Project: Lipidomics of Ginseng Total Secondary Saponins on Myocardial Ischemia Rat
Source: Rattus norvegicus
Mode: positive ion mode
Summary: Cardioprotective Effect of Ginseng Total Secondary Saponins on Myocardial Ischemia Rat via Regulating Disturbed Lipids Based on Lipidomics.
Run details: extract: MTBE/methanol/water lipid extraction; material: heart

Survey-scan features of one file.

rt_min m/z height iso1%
12.75 836.616 2.9e5 -
12.76 812.617 6.7e5 56
12.78 824.615 4.6e5 50
12.78 720.589 2.9e5 -
12.79 744.553 1.6e6 41
12.79 774.600 2.7e5 44
12.81 746.605 6.4e5 41
12.81 796.620 1.3e5 -
12.82 838.631 8.3e5 56
12.82 794.569 3.4e5 53
12.84 800.615 3.0e5 63
12.85 770.570 1.3e5 -
12.87 782.568 2.4e5 51
12.87 758.569 7.3e4 -
12.88 762.600 1.5e6 45
12.91 796.584 3.6e5 66
12.93 788.614 7.7e6 44
12.93 789.570 4.3e4 -
12.94 759.637 9.4e5 38
12.96 788.650 5.8e4 -
12.96 788.685 4.4e4 -
12.96 788.710 3.8e4 -
12.97 811.668 4.9e5 60
12.97 814.631 3.9e5 52
12.99 785.652 5.7e5 55
13.00 636.555 1.5e5 48
13.00 566.550 1.4e5 -
13.02 939.822 2.5e5 58
13.02 956.849 2.3e5 58
13.05 746.569 7.1e5 42
13.05 686.571 1.5e5 -
13.05 866.664 7.3e4 -
13.05 776.616 6.4e4 -
13.06 782.568 8.7e4 58
13.06 772.584 5.2e4 -
13.06 840.647 4.7e4 -
13.06 834.600 3.5e4 -
13.08 802.631 1.9e5 58
13.08 638.571 9.7e4 -
13.09 748.621 2.1e5 -
13.11 773.652 4.7e5 47
13.11 782.606 2.1e4 -
13.12 680.479 1.6e6 46
13.12 663.453 8.0e5 42
13.12 723.510 9.7e4 -
13.12 731.490 8.4e4 -
13.14 799.668 4.3e5 49
13.18 683.500 1.0e5 -
13.18 792.553 4.0e4 -
13.20 662.571 1.6e6 42
13.20 667.527 1.9e5 36
13.20 610.184 1.7e5 -
13.20 790.632 1.5e5 58
13.21 816.647 2.2e5 50
13.23 612.556 1.0e5 -
13.23 946.719 8.5e4 -
13.23 892.678 6.2e4 -
13.23 784.585 2.9e4 -
13.27 787.667 2.6e6 45
13.27 638.571 1.7e5 42
13.27 842.663 7.2e4 82
13.29 813.683 2.3e6 51
13.29 809.650 1.2e5 43
13.29 835.666 9.5e4 52
13.29 406.842 5.8e4 -
13.32 594.582 2.1e5 46
13.32 576.571 7.6e4 -
13.32 924.270 6.6e4 -
13.32 744.552 2.5e4 -
13.33 664.586 2.1e4 -
13.35 646.613 1.5e5 48
13.35 628.602 5.6e4 -
13.36 620.597 1.8e5 46
13.39 690.602 3.1e4 -
13.39 769.556 2.4e4 -
13.41 789.685 2.2e4 -
13.45 827.700 7.1e4 51
13.45 680.582 3.9e4 64
13.47 801.683 1.1e6 48
13.47 823.666 1.1e5 55
13.47 400.842 2.8e4 -
13.48 706.598 3.6e4 -
13.50 620.561 8.5e4 44
13.50 608.597 3.8e4 -
13.51 727.565 1.1e5 57
13.53 744.592 7.2e5 52
13.53 634.613 2.0e5 52
13.53 749.547 8.2e4 -
13.53 765.521 4.4e4 -
13.53 616.602 3.8e4 -
13.53 894.694 3.5e4 -
13.53 656.595 3.3e4 -
13.53 680.515 2.3e4 -
13.53 793.556 1.4e4 -
13.54 974.750 1.2e5 72
13.54 640.587 2.4e4 -
13.56 844.678 2.9e4 -
13.60 684.203 1.0e5 56
13.60 870.694 4.8e4 68
13.62 841.715 5.7e4 46
13.62 853.656 2.6e4 -
13.63 815.699 2.2e6 46
13.63 837.681 1.7e5 45
13.63 407.850 6.3e4 38
13.63 816.772 1.3e4 -
13.68 622.613 1.9e5 39
13.68 604.602 4.0e4 -
13.70 648.628 4.1e5 50
13.71 630.618 6.8e4 55
13.71 670.610 6.8e4 49
13.71 998.289 3.8e4 -
13.71 844.680 3.5e4 -
13.71 686.584 2.0e4 -
13.76 682.598 3.9e4 -
13.77 708.613 3.9e4 -
13.77 744.553 1.6e4 -
13.79 627.532 5.5e4 -
13.79 793.599 3.2e4 -
13.80 622.576 2.1e5 38
13.80 643.506 6.5e4 33
13.82 829.715 1.5e5 52
13.82 679.511 7.8e4 -
13.82 696.537 1.3e4 -
13.85 636.628 1.9e5 48
13.85 618.618 4.6e4 41
13.85 658.610 4.3e4 50
13.85 662.644 3.3e4 -
13.86 816.646 6.1e3 -
13.89 846.694 1.8e4 -
13.96 787.668 9.4e3 -
13.96 905.680 8.9e3 -
13.97 680.515 2.4e4 -
14.03 817.610 2.4e5 82
14.03 833.584 1.5e5 -
14.03 840.686 1.1e5 -
14.03 814.577 8.7e4 -
14.05 812.653 8.9e6 56
14.05 795.628 7.9e5 50
14.05 406.327 2.6e5 51
14.05 650.644 2.5e5 54
14.05 863.666 1.2e5 71
14.06 945.808 3.1e4 -
14.06 812.397 2.7e4 -
14.06 812.870 2.4e4 -
14.08 834.587 8.1e4 -
14.08 632.634 5.0e4 -
14.08 815.582 3.5e4 -
14.08 813.685 2.6e4 -
14.09 841.689 6.1e4 -
14.09 701.493 5.5e4 -
14.11 758.221 6.3e4 -
14.14 1072.307 2.3e4 99
14.14 702.496 1.6e4 -
14.14 787.603 1.2e4 -
14.21 664.659 4.9e4 44
14.21 768.553 2.1e4 -
14.23 686.642 1.0e4 -
14.26 793.556 1.0e4 -
14.28 786.600 2.4e4 -
14.28 696.538 1.5e4 -
14.28 810.625 9.4e3 -
14.29 968.770 1.1e4 -
14.29 905.680 1.0e4 -
14.29 413.266 9.9e3 -
14.29 788.617 6.0e3 -
14.36 425.215 1.8e4 -
14.36 533.527 1.3e4 -
14.36 760.585 8.0e3 -
14.42 764.675 1.4e4 -
14.43 816.706 1.5e4 71
14.43 790.692 1.0e4 -
14.45 944.769 1.7e4 -
14.46 678.675 1.6e4 -
14.48 842.722 1.5e4 -
14.50 894.754 6.2e4 73
14.50 868.738 2.7e4 -
14.50 915.684 1.1e4 -
14.51 964.900 2.8e4 52
14.51 900.713 1.1e4 -
14.51 794.602 6.9e3 -
14.53 928.664 6.0e3 -
14.56 810.626 1.3e4 -
14.67 880.717 1.3e6 58
14.67 885.672 9.8e4 79
14.67 863.690 9.6e4 52
14.67 901.646 6.8e4 69
14.67 908.748 3.7e4 -
14.67 931.728 2.6e4 -
14.67 809.621 2.1e4 -
14.68 440.359 2.9e4 61
14.74 895.757 2.7e4 -
14.79 920.770 1.2e5 60
14.79 894.753 4.5e4 -
14.79 758.568 2.2e4 -
14.80 787.603 3.3e4 -
14.82 792.707 6.2e4 50
14.85 870.754 5.4e5 55
14.85 844.738 2.6e5 63
14.85 818.723 1.2e5 55
14.85 946.784 7.4e4 54
14.85 782.569 3.4e4 49
14.85 766.691 2.8e4 -
14.85 891.682 1.9e4 -
14.86 896.769 9.3e5 65
14.86 917.699 3.7e4 -
14.90 760.585 1.8e4 -
14.91 902.728 1.8e4 -
14.93 811.603 3.1e4 -
14.93 599.502 2.2e4 -
14.97 786.600 4.0e4 -
14.97 690.617 2.0e4 -
14.97 696.536 1.9e4 -
14.99 783.572 2.1e4 -
14.99 810.626 1.2e4 -
15.00 972.801 1.9e4 -
15.03 814.576 2.4e4 -
15.03 832.737 1.5e4 -
15.05 810.600 5.9e4 -
15.05 948.801 4.9e4 58
15.05 858.754 4.7e4 59
15.05 780.707 1.8e4 -
15.05 813.658 1.5e4 -
15.06 884.769 2.1e4 65
15.12 922.785 1.9e5 69
15.12 943.715 2.0e4 -
15.14 701.493 2.1e4 -
15.16 806.722 1.5e4 -
15.17 944.718 1.6e4 -
15.23 949.805 2.9e4 -
15.26 893.699 6.4e4 57
15.28 820.738 2.1e5 60
15.28 794.723 4.7e4 75
15.28 851.710 4.3e4 -
15.31 872.769 1.3e6 63
15.31 846.754 5.6e5 56
15.32 867.684 3.0e4 -
15.32 436.385 2.7e4 -
15.34 898.785 1.4e6 60
15.34 877.725 8.6e4 53
15.34 903.740 6.4e4 72
15.34 449.392 3.1e4 -
15.35 919.715 6.3e4 -
15.35 926.819 2.3e4 -
15.37 872.707 9.6e3 -
15.46 906.258 2.1e4 -
15.48 907.259 2.3e4 -
15.51 950.816 4.3e4 78
15.54 782.568 1.5e4 -
15.55 834.754 4.7e4 61
15.57 860.769 8.1e4 53
15.57 886.785 6.6e4 60
15.57 812.655 1.6e4 -
15.57 696.537 1.3e4 -
15.57 905.679 9.1e3 -
15.58 926.806 3.2e4 -
15.58 808.738 2.2e4 68
15.58 945.730 1.7e4 -
15.60 924.801 1.4e5 -
15.60 929.756 2.2e4 -
15.61 912.800 9.4e3 -
15.63 946.733 1.2e4 -
15.65 925.804 8.9e4 -
15.68 814.577 3.2e4 -
15.68 701.493 2.2e4 -
15.68 786.600 1.7e4 -
15.69 760.584 6.2e3 -
15.74 815.581 2.0e4 -
15.75 976.832 1.3e4 -
15.77 870.702 2.7e4 -
15.78 853.725 7.5e4 75
15.80 848.769 9.8e5 56
15.80 880.744 5.7e4 45
15.80 896.717 4.6e4 -
15.80 874.721 2.0e4 -
15.81 809.622 3.4e4 -
15.83 869.699 4.2e4 -
15.84 874.785 1.8e6 60
15.84 902.807 2.1e5 21
15.84 822.754 1.6e5 59
15.84 900.761 5.5e4 -
15.84 796.738 4.8e4 -
15.84 437.393 4.5e4 50
15.84 875.729 1.4e4 -
15.86 879.740 1.2e5 -
15.86 450.400 2.7e4 -
15.89 900.800 1.3e6 61
15.89 895.715 6.7e4 -
15.89 793.599 5.9e4 -
15.89 680.515 3.9e4 -
15.89 874.725 2.5e4 -
15.89 810.625 2.0e4 -
15.90 921.730 5.1e4 51
15.92 905.678 1.8e4 -
15.93 905.756 6.4e4 69
15.98 926.816 7.3e4 65
15.98 810.600 2.1e4 -
16.03 952.832 3.5e4 67
16.10 862.785 7.0e4 62
16.10 836.769 3.2e4 -
16.13 914.817 1.7e4 -
16.15 810.753 2.6e4 -
16.16 888.801 5.8e4 64
16.18 931.771 1.4e4 -
16.21 872.767 7.7e3 -
16.24 909.730 6.7e3 -
16.30 786.598 6.2e3 -
16.35 403.232 1.1e4 -
16.40 928.832 6.7e4 76
16.40 855.741 4.6e4 70
16.40 871.715 3.6e4 73
16.41 980.277 2.3e4 -
16.44 876.800 1.1e6 63
16.44 902.816 7.9e5 64
16.44 850.785 7.7e5 54
16.44 824.769 2.2e5 53
16.44 881.756 7.7e4 67
16.44 897.730 7.3e4 52
16.44 438.400 2.9e4 -
16.46 907.772 6.4e4 55
16.47 876.852 1.2e4 -
16.49 793.599 4.9e4 -
16.49 451.910 1.3e4 -
16.50 923.746 5.0e4 -
16.50 696.537 1.9e4 -
16.53 792.595 1.0e5 -
16.53 679.511 1.0e5 50
16.53 814.577 5.9e4 -
16.53 809.622 3.6e4 -
16.61 954.848 1.6e4 52
16.64 900.801 1.1e4 -
16.66 860.807 1.1e4 -
16.73 890.816 4.4e4 65
16.73 864.801 3.6e4 59
16.73 838.785 2.9e4 51
16.73 895.772 1.3e4 -
16.78 916.833 1.8e4 77
16.80 875.788 6.5e3 -
16.81 912.838 7.3e3 -
16.83 848.769 7.8e3 -
16.91 413.266 1.2e4 -
16.92 701.493 4.1e4 -
16.94 425.215 1.3e4 -
16.94 928.663 8.1e3 -
17.02 810.600 1.3e4 -
17.03 906.684 1.0e4 -
17.05 930.848 8.2e4 67
17.05 857.756 3.0e4 41
17.05 873.730 2.3e4 52
17.05 878.779 2.2e4 -
17.05 810.624 2.1e4 -
17.05 956.867 1.4e4 -
17.05 702.496 1.3e4 -
17.05 905.796 1.1e4 -
17.06 899.745 5.4e4 -
17.08 852.801 2.5e5 57
17.09 878.816 5.1e5 58
17.09 904.832 4.2e5 63
17.09 883.772 5.2e4 70
17.09 905.678 1.6e4 -
17.11 900.749 2.8e4 -
17.11 696.537 1.5e4 -
17.12 909.787 4.3e4 69
17.12 925.762 4.1e4 59
17.12 680.515 3.4e4 -
17.26 905.679 7.3e3 -
17.28 786.599 7.3e3 -
17.32 810.599 1.1e4 -
17.32 816.583 6.2e3 -
17.36 768.553 6.5e3 -
17.39 892.832 2.4e4 45
17.39 866.817 1.2e4 69
17.40 425.215 1.6e4 -
17.42 918.848 1.2e4 69
17.44 1054.298 9.6e3 89
17.47 794.603 6.1e3 -
17.55 441.189 1.2e4 -
17.63 927.661 1.1e4 54
17.63 768.552 6.6e3 -
17.75 958.880 1.4e4 -
17.75 984.894 9.7e3 -
17.77 911.803 1.3e4 50
17.78 906.848 1.0e5 60
17.78 881.836 4.7e4 -
17.78 932.863 4.2e4 54
17.78 885.788 1.2e4 -
17.78 927.777 1.2e4 90
17.78 810.625 1.1e4 -
17.83 880.832 7.3e4 -
17.83 934.870 8.4e3 -
17.85 882.839 1.2e4 -
17.88 590.237 7.4e3 -
18.04 792.552 5.6e3 -
18.11 794.601 6.9e3 -
18.18 894.847 7.0e3 -
18.26 429.240 1.0e4 -
18.27 786.600 7.4e3 -
18.32 905.679 7.5e3 -
18.39 403.232 1.4e4 -
18.45 782.569 5.5e3 -
18.48 935.882 1.3e4 -
